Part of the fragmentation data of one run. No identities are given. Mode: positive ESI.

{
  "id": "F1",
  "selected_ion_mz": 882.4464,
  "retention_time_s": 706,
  "mzs": [297.1839, 298.1859, 415.2130, 450.2433, 451.2496],
  "intensities": [100, 28, 9, 30, 10]
}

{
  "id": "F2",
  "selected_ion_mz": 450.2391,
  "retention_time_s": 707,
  "mzs": [127.1117, 175.1119, 187.0737, 201.1261, 269.1900, 279.1740, 297.1838, 298.1867, 299.1956],
  "intensities": [8, 7, 9, 5, 17, 5, 100, 21, 5]
}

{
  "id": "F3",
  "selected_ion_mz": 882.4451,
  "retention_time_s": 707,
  "mzs": [297.1849, 298.1903, 415.2152, 450.2448, 451.2523],
  "intensities": [100, 13, 6, 26, 7]
}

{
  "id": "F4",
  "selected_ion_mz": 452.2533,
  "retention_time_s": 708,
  "mzs": [71.0500, 127.1115, 161.0950, 173.0938, 175.1113, 176.1171, 187.0756, 201.1277, 225.1217, 241.1172, 269.1881, 270.1947, 271.1987, 297.1835, 298.1864, 299.1949],
  "intensities": [4, 37, 11, 21, 31, 5, 10, 10, 5, 5, 19, 7, 5, 100, 42, 10]
}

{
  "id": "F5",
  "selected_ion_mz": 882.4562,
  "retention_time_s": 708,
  "mzs": [297.1841, 298.1909, 299.1898, 415.2058, 450.2476, 451.2422],
  "intensities": [100, 25, 5, 13, 31, 9]
}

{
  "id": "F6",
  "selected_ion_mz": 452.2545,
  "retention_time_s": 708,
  "mzs": [69.0726, 71.0485, 127.1113, 159.0779, 161.0958, 173.0978, 175.1108, 176.1128, 187.0772, 201.1233, 213.1255, 215.1417, 241.1204, 269.1865, 270.1900, 271.1982, 297.1827, 298.1869, 299.1925, 300.2019],
  "intensities": [4, 8, 34, 5, 12, 14, 28, 4, 10, 5, 6, 5, 7, 19, 8, 6, 100, 42, 19, 4]
}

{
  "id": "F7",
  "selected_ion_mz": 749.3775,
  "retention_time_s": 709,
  "mzs": [95.0820, 135.1157, 136.1170, 153.1290, 165.0520, 297.1836, 298.1838, 299.1951, 595.3373],
  "intensities": [4, 34, 4, 13, 8, 100, 21, 5, 4]
}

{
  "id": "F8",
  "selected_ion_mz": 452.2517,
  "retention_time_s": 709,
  "mzs": [71.0485, 127.1114, 128.1144, 159.0808, 161.0961, 173.0967, 175.1082, 176.1166, 185.0983, 187.0717, 189.1255, 199.1087, 201.1352, 215.1468, 225.1235, 227.1415, 241.1214, 269.1868, 270.1920, 281.1871, 297.1831, 298.1883, 299.2011],
  "intensities": [11, 45, 7, 9, 15, 25, 33, 5, 6, 4, 5, 5, 9, 7, 5, 5, 7, 21, 7, 6, 100, 43, 14]
}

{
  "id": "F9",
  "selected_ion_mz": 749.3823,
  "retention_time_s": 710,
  "mzs": [135.1161, 153.1298, 165.0568, 201.1262, 241.1258, 297.1843, 298.1954, 299.1773, 415.2136],
  "intensities": [30, 6, 4, 5, 4, 100, 20, 5, 9]
}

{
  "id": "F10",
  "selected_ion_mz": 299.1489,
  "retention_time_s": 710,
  "mzs": [91.0493, 105.0689, 107.0490, 147.0407, 148.0707, 171.0786, 185.0947, 186.0963, 198.1018, 199.1161, 200.1106, 201.1270, 202.1332, 211.1078, 213.1255, 214.1318, 225.0815, 225.1159, 226.1281, 227.1429, 228.1408, 237.1252, 237.1700, 238.1340, 239.1390, 241.1195, 241.1522, 251.1413, 254.1321, 255.1378, 256.1373, 269.1879, 270.1930, 279.1742, 281.1857, 297.1846],
  "intensities": [7, 8, 11, 17, 7, 15, 9, 9, 6, 14, 9, 14, 8, 11, 33, 10, 8, 9, 10, 42, 20, 15, 9, 11, 6, 15, 13, 7, 21, 56, 21, 85, 48, 9, 11, 100]
}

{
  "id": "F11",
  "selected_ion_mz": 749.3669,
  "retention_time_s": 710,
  "mzs": [95.0860, 135.1172, 153.1289, 165.0548, 297.1827, 298.1863, 415.2098],
  "intensities": [6, 19, 7, 5, 100, 15, 4]
}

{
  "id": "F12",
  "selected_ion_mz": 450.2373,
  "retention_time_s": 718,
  "mzs": [69.0308, 81.0708, 95.0848, 125.0939, 161.0890, 173.0935, 187.1094, 197.0894, 199.1177, 201.1234, 216.1100, 223.1131, 224.1141, 225.1212, 227.1110, 229.1186, 237.1196, 238.1382, 239.1416, 250.1345, 251.1417, 261.1707, 264.1542, 269.1674, 279.1716, 280.1781, 287.1940, 297.1806, 298.1869, 299.1892, 303.1450, 445.0106],
  "intensities": [5, 8, 5, 19, 4, 6, 9, 4, 6, 8, 9, 8, 7, 6, 4, 6, 12, 5, 17, 8, 7, 6, 5, 7, 100, 14, 6, 64, 13, 4, 4, 4]
}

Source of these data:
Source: Eremophila glabra
Instrument: micrOTOF-Q II
Study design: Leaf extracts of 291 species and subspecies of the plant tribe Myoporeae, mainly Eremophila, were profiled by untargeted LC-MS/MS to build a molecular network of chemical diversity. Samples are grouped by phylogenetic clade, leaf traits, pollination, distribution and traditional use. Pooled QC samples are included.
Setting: eremean
Material: leaf extract
Phylogenetic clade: h14
Project: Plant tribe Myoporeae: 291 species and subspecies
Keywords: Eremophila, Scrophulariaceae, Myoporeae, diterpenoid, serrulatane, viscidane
